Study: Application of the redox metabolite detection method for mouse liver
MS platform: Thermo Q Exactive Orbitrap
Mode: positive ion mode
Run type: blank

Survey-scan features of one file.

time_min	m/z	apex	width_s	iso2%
0.07	125.107	3.1e5	6	-
0.07	533.326	2.5e5	6	-
0.14	280.105	3.7e4	12	-
0.14	146.092	3.5e4	9	-
0.17	475.318	6.7e4	44	-
0.19	74.096	5.6e6	29	-
0.19	322.847	1.1e5	12	-
0.19	236.916	5.2e4	12	-
0.19	175.119	3.8e4	12	-
0.22	324.845	1.5e5	11	-
0.22	326.844	7.4e4	15	-
0.22	74.099	4.2e4	9	-
0.22	151.012	4.2e4	11	-
0.22	81.045	4.1e4	101	-
0.24	194.886	3.9e4	11	-
0.24	127.087	3.3e4	38	-
0.27	127.075	5.8e4	8	-
0.27	126.055	3.4e4	77	-
0.32	184.133	4.3e4	15	-
0.32	211.133	3.1e4	20	-
0.34	159.100	4.9e4	140	-
0.34	194.997	4.4e4	87	-
0.34	904.829	3.6e4	29	-
0.34	556.441	3.6e4	47	-
0.37	222.055	3.5e4	11	-
0.37	227.128	3.2e4	15	-
0.39	474.324	5.2e4	62	-
0.39	877.802	3.3e4	35	-
0.42	177.142	4.7e4	20	-
0.42	518.432	4.6e4	288	-
0.42	261.121	3.7e4	20	-
0.42	291.253	3.4e4	20	-
0.42	86.096	3.2e4	21	-
0.44	874.783	3.6e4	14	-
0.44	203.184	3.2e4	9	-
0.49	364.342	3.2e4	9	-
0.57	210.170	4.5e4	27	-
0.59	234.134	3.4e4	11	-
0.62	156.081	4.1e4	139	-
0.62	230.175	3.6e4	20	-
0.64	112.967	4.2e4	20	-
0.64	223.064	3.6e4	23	-
0.64	173.118	3.3e4	26	-
0.69	251.164	3.4e4	23	-
0.72	214.984	4.6e4	107	-
0.74	127.075	4.3e4	8	-
0.74	89.071	3.6e4	71	-
0.74	220.178	3.1e4	68	-
0.77	874.783	4.4e4	77	-
0.77	156.077	4.2e4	186	-
0.77	332.279	3.7e4	14	-
0.77	557.451	3.4e4	202	-
0.77	794.722	3.2e4	17	-
0.80	178.035	5.1e4	258	-
0.80	904.828	3.4e4	17	-
0.80	118.068	3.2e4	17	-
0.82	250.051	3.8e4	202	-
0.85	127.075	4.6e4	6	-
0.85	358.201	4.3e4	8	-
0.85	621.439	3.4e4	44	-
0.85	229.143	3.2e4	15	-
0.87	137.096	3.9e4	68	-
0.87	234.134	3.4e4	47	-
0.87	305.171	3.3e4	149	-
0.90	142.939	3.2e4	56	-
0.95	259.190	3.9e4	81	-
0.95	460.269	3.6e4	21	-
0.97	200.201	5.1e4	199	-
0.97	509.324	4.3e4	315	-
0.97	223.169	3.6e4	297	-
0.97	225.196	3.3e4	77	-
0.97	425.214	3.2e4	17	-
1.00	252.159	3.2e4	29	-
1.02	280.105	5.3e4	75	-
1.05	211.133	3.1e4	15	-
1.07	152.071	3.6e4	29	-
1.07	229.199	3.2e4	125	-
1.07	164.921	3.2e4	41	-
1.10	251.047	3.4e4	14	-
1.10	172.141	3.4e4	30	-
1.12	254.183	3.2e4	35	-
1.15	112.967	4.1e4	249	-
1.15	210.170	4.1e4	395	-
1.15	533.387	3.7e4	50	-
1.15	237.185	3.2e4	20	-
1.17	198.017	4.8e4	142	-
1.20	822.752	4.1e4	74	-
1.20	127.075	3.7e4	75	-
1.20	187.097	3.1e4	18	-
1.22	462.362	3.9e4	15	-
1.22	157.086	3.3e4	14	-
1.22	326.378	3.2e4	35	-
1.27	157.134	4.0e4	100	-
1.27	425.364	3.3e4	23	-
1.30	196.126	3.2e4	15	-
1.32	170.154	3.2e4	41	-
1.35	312.362	3.8e4	39	-
1.35	820.739	3.4e4	12	-
1.37	322.910	3.6e4	33	-
1.37	556.441	3.5e4	14	-
1.37	293.196	3.3e4	14	-
1.37	157.086	3.1e4	17	-
1.40	354.124	3.6e4	65	-
1.42	209.013	3.5e4	18	-
1.45	624.235	3.9e4	324	-
1.47	196.085	4.0e4	26	-
1.47	158.190	3.8e4	20	-
1.47	529.421	3.5e4	29	-
1.50	249.206	4.3e4	454	-
1.52	294.264	3.4e4	44	-
1.52	158.081	3.3e4	33	-
1.52	439.382	3.2e4	30	-
1.55	420.264	3.5e4	36	-
1.57	164.143	3.6e4	11	-
1.60	213.149	4.0e4	27	-
1.67	877.802	3.8e4	103	-
1.67	162.984	3.6e4	164	-
1.70	227.128	3.5e4	44	-
1.70	475.319	3.2e4	87	-
1.73	157.086	3.9e4	293	-
1.73	364.136	3.2e4	18	-
1.75	399.250	1.1e6	6	-
1.75	313.143	4.7e5	6	-
1.75	338.341	2.5e5	6	-
1.75	461.359	1.6e5	9	-
1.75	403.305	1.4e5	30	-
1.75	334.338	5.5e4	15	-
1.75	337.143	4.7e4	45	-
1.75	388.342	4.6e4	116	-
1.75	251.047	4.4e4	94	-
1.75	489.361	4.0e4	42	-
1.75	408.368	3.9e4	24	-
1.75	621.440	3.9e4	27	-
1.75	279.180	3.7e4	39	-
1.75	405.300	3.5e4	30	-
1.75	665.465	3.5e4	17	-
1.75	256.175	3.4e4	15	-
1.75	305.303	3.2e4	21	-
1.78	291.253	5.0e4	145	-
1.78	441.297	3.6e4	14	-
1.78	237.225	3.5e4	20	-
1.78	277.237	3.2e4	44	-
1.78	364.342	3.1e4	35	-
1.80	684.612	3.2e4	35	-
1.83	852.249	4.4e4	6	-
1.83	376.306	3.5e4	11	-
1.85	628.194	1.4e5	8	41
1.85	554.176	1.2e5	11	-
1.85	702.212	1.1e5	9	44
1.85	776.231	8.8e4	9	-
1.85	463.130	7.3e4	11	-
1.85	445.120	4.3e4	21	-
1.85	925.269	3.2e4	9	-
1.88	371.101	1.1e5	11	-
1.88	480.158	6.2e4	9	-
1.88	851.250	4.7e4	8	-
1.88	234.134	3.6e4	98	-
1.90	610.184	4.7e5	17	40
1.90	538.163	1.9e5	20	-
1.90	389.111	1.0e5	9	-
1.90	297.082	8.7e4	11	-
1.90	223.063	8.6e4	14	-
1.90	761.219	4.3e4	30	-
1.93	684.202	2.7e5	20	46
1.93	758.221	1.5e5	27	-
1.93	89.071	4.2e4	18	-
1.93	490.401	3.1e4	57	-
1.95	457.304	4.4e4	42	-
1.98	832.241	7.0e4	24	75
1.98	292.284	3.5e4	97	-
2.00	760.220	7.9e4	24	-
2.05	522.384	3.9e4	74	-
2.05	81.045	3.8e4	15	-
2.08	112.039	3.6e4	42	-
2.10	850.783	3.4e4	66	-
2.13	319.284	3.2e4	39	-
2.15	903.819	5.4e4	92	-
2.18	906.258	3.4e4	30	-
2.20	194.997	3.5e4	59	-
2.20	277.180	3.1e4	72	-
2.23	332.279	3.8e4	77	-
2.23	121.101	3.3e4	59	-
2.23	187.097	3.3e4	21	-
2.23	220.182	3.2e4	24	-
2.25	230.175	3.5e4	77	-
2.33	242.284	3.7e4	81	-
2.35	115.123	3.3e4	26	-
2.40	214.984	4.0e4	63	-
2.40	464.144	3.1e4	27	-
2.43	221.074	4.1e4	249	-
2.53	425.214	4.0e4	164	-
2.53	124.097	3.2e4	62	-
2.56	256.175	5.5e4	9	-
2.56	326.378	3.7e4	17	-
2.58	346.310	3.8e4	21	-
2.58	270.315	3.6e4	42	-
2.58	196.126	3.4e4	11	-
2.58	293.196	3.4e4	14	-
2.61	261.121	6.5e4	17	-
2.61	472.340	4.7e4	33	-
2.61	305.303	3.8e4	33	-
2.61	259.190	3.8e4	318	-
2.61	212.149	3.7e4	6	-
2.66	164.128	5.4e4	204	-
2.68	165.051	3.4e4	15	-
2.71	184.082	4.1e4	86	-
2.71	388.394	3.3e4	56	-
2.71	208.155	3.2e4	23	-
2.73	98.984	9.3e4	94	-
2.73	171.102	4.7e4	116	-
2.73	315.253	3.4e4	26	-
2.73	162.929	3.2e4	11	-
2.76	529.421	3.4e4	18	-
2.76	175.119	3.2e4	36	-
2.78	449.338	5.3e4	352	-
2.78	280.175	3.6e4	468	-
2.88	425.364	3.3e4	81	-
2.88	154.086	3.3e4	146	-
2.88	464.144	3.2e4	32	-
2.88	494.352	3.1e4	12	-
2.91	279.180	3.3e4	21	-
2.93	127.075	3.7e4	225	-
2.96	136.062	3.6e4	68	-
2.96	752.514	3.6e4	95	-
2.96	72.081	3.2e4	24	-
2.98	613.181	3.1e4	35	-
3.03	270.279	3.2e4	83	-
3.06	157.122	3.7e4	455	-
3.08	137.096	3.6e4	29	-
3.13	145.134	3.9e4	89	-
3.21	220.133	3.3e4	9	-
3.31	533.388	4.6e4	173	-
3.33	139.018	9.6e4	14	-
3.36	663.453	3.4e4	24	-
3.36	89.071	3.2e4	59	-
3.41	139.018	9.1e4	8	-
3.41	449.366	3.5e4	62	-
3.41	684.612	3.3e4	35	-
3.44	140.107	3.6e4	106	-
3.54	235.154	4.6e4	167	-
3.59	904.828	4.2e4	154	-
3.66	111.092	6.0e4	36	-
3.66	472.340	5.2e4	8	-
3.66	614.483	4.4e4	427	-
3.66	621.439	4.2e4	250	-
3.66	294.264	3.7e4	63	-
3.66	341.397	3.4e4	32	-
3.66	489.361	3.3e4	33	-
3.66	494.352	3.2e4	71	-
3.69	333.300	3.3e4	119	-
3.71	305.171	3.8e4	115	-
3.74	850.783	4.2e4	89	-
3.76	139.018	1.1e5	47	-
3.76	656.582	5.0e4	241	-
3.91	180.102	3.2e4	18	-
3.99	224.186	4.0e4	130	-
4.01	229.086	3.3e4	80	-
4.04	242.284	3.2e4	104	-
4.06	529.421	3.4e4	35	-
4.09	162.984	3.2e4	68	-
4.14	169.170	5.2e4	344	-
4.14	900.799	3.2e4	87	-
4.14	80.049	3.2e4	11	-
4.21	447.396	3.1e4	24	-
4.24	125.107	3.3e4	41	-
4.26	400.887	4.2e4	133	-
4.26	155.154	3.5e4	333	-
4.29	549.413	4.7e4	326	-
4.29	822.752	3.7e4	196	-
4.42	139.018	1.1e5	27	-
4.42	876.800	7.1e4	160	-
4.44	158.190	3.3e4	145	-
4.47	399.250	1.0e6	6	-
4.47	338.341	1.8e5	6	-
4.47	314.146	1.1e5	6	-
4.47	472.340	1.0e5	8	-
4.47	204.088	7.8e4	297	-
4.47	449.366	4.8e4	54	-
4.47	448.350	4.8e4	164	-
4.47	333.300	4.3e4	145	-
4.47	229.199	4.2e4	177	-
4.47	294.264	4.1e4	38	-
4.47	230.175	3.8e4	336	-
4.47	91.054	3.6e4	77	-
4.47	127.112	3.4e4	498	-
4.47	225.196	3.4e4	145	-
4.47	462.362	3.3e4	103	-
4.47	216.196	3.2e4	23	-
4.47	284.331	3.1e4	71	-
4.49	372.319	3.9e4	112	-
4.49	874.783	3.8e4	124	-
4.49	319.078	3.5e4	14	-
4.49	305.303	3.3e4	80	-
4.49	441.297	3.1e4	35	-
4.52	877.803	4.0e4	127	-
4.52	848.767	3.4e4	152	-
4.54	464.144	3.2e4	24	-
4.62	537.355	4.4e4	404	-
4.72	794.721	3.5e4	130	-
4.72	494.352	3.4e4	35	-
4.77	684.612	3.9e4	69	-
4.79	522.384	3.8e4	263	-
4.79	233.211	3.1e4	9	-
4.82	355.117	3.7e4	235	-
4.82	425.364	3.1e4	127	-
4.84	312.362	3.9e4	311	-
4.89	413.266	6.6e4	267	-
4.89	354.124	4.0e4	124	-
4.94	144.081	3.4e4	30	-
5.02	139.018	9.4e4	20	-
5.09	145.122	3.3e4	133	-
5.12	205.137	3.9e4	284	-
5.12	300.201	3.7e4	131	-
5.12	305.303	3.6e4	26	-
5.12	364.342	3.2e4	51	-
5.14	252.159	4.0e4	284	-
5.14	215.164	3.6e4	66	-
5.14	238.165	3.2e4	26	-
5.14	626.535	3.2e4	20	-
5.14	173.118	3.1e4	27	-
5.20	752.514	3.2e4	18	-
5.22	489.361	3.3e4	88	-
5.22	220.182	3.2e4	331	-
5.22	226.097	3.2e4	328	-
5.27	472.340	5.0e4	14	-
5.27	212.165	3.4e4	364	-
5.27	187.133	3.2e4	329	-
5.27	665.465	3.1e4	57	-
5.30	322.910	5.8e4	367	-
5.30	158.190	3.5e4	127	-
5.30	229.086	3.2e4	80	-
5.37	98.984	8.6e4	26	-
5.42	125.107	3.5e4	36	-
5.42	220.133	3.3e4	238	-
5.47	535.265	3.3e4	53	-
5.57	404.236	4.4e4	347	-
5.60	98.984	8.9e4	23	-
5.60	309.227	4.0e4	433	-
5.62	388.394	4.0e4	184	-
5.62	173.118	3.3e4	33	-
5.67	832.239	3.3e4	11	-
5.70	521.382	8.8e4	442	-
5.72	493.350	9.3e4	421	-
5.72	236.059	3.7e4	300	-
5.77	139.018	1.1e5	53	-
5.77	174.112	3.5e4	75	-
5.80	135.081	3.1e4	80	-
5.87	319.284	3.1e4	169	-
5.90	277.180	3.4e4	170	-
5.95	270.315	3.2e4	59	-
5.97	98.984	7.7e4	11	-
6.13	98.984	8.2e4	9	-
6.13	153.128	3.4e4	343	-
6.20	139.018	1.3e5	27	-
6.33	126.091	3.5e4	163	-
6.35	200.201	4.2e4	256	-
6.43	760.219	3.6e4	178	-
6.43	171.102	3.6e4	23	-
6.45	220.178	3.2e4	133	-
6.48	180.102	3.3e4	72	-
6.53	139.988	3.3e4	127	-
6.58	372.319	3.3e4	48	-
6.60	139.018	1.7e5	9	-
6.65	405.300	3.2e4	290	-
6.68	221.074	4.1e4	77	-
6.68	118.069	3.8e4	202	-
6.70	425.214	4.7e4	213	-
6.70	182.190	3.6e4	133	-
6.75	400.887	3.7e4	256	-
6.78	175.133	4.2e4	69	-
6.78	533.387	3.7e4	33	-
6.85	156.102	3.4e4	295	-
6.88	98.984	9.0e4	51	-
6.96	139.018	1.7e5	21	-
6.96	421.322	4.7e4	296	-
6.96	175.119	3.6e4	154	-
7.03	128.954	4.3e5	91	-
7.06	449.337	3.6e4	17	-
7.06	624.235	3.2e4	247	-
7.13	139.018	1.7e5	11	-
7.13	98.984	8.3e4	6	-
7.33	130.159	1.2e6	226	-
7.33	104.071	3.5e5	9	-
7.33	139.123	8.0e4	8	-
7.33	125.107	4.2e4	36	-
7.41	128.954	5.3e5	32	-
7.41	304.899	3.9e4	56	-
7.43	139.018	1.9e5	20	-
7.43	145.134	3.3e4	282	-
7.46	621.439	3.2e4	57	-
7.48	174.112	3.1e4	185	-
7.56	74.096	2.3e6	5	-
7.56	104.071	4.0e5	18	-
7.56	234.077	2.1e5	492	-
7.56	139.018	1.8e5	8	-
7.56	316.188	3.5e4	232	-
7.58	533.326	8.8e4	6	-
7.58	760.219	3.4e4	27	-
7.66	98.984	7.8e4	9	-
7.71	130.159	1.0e6	71	-
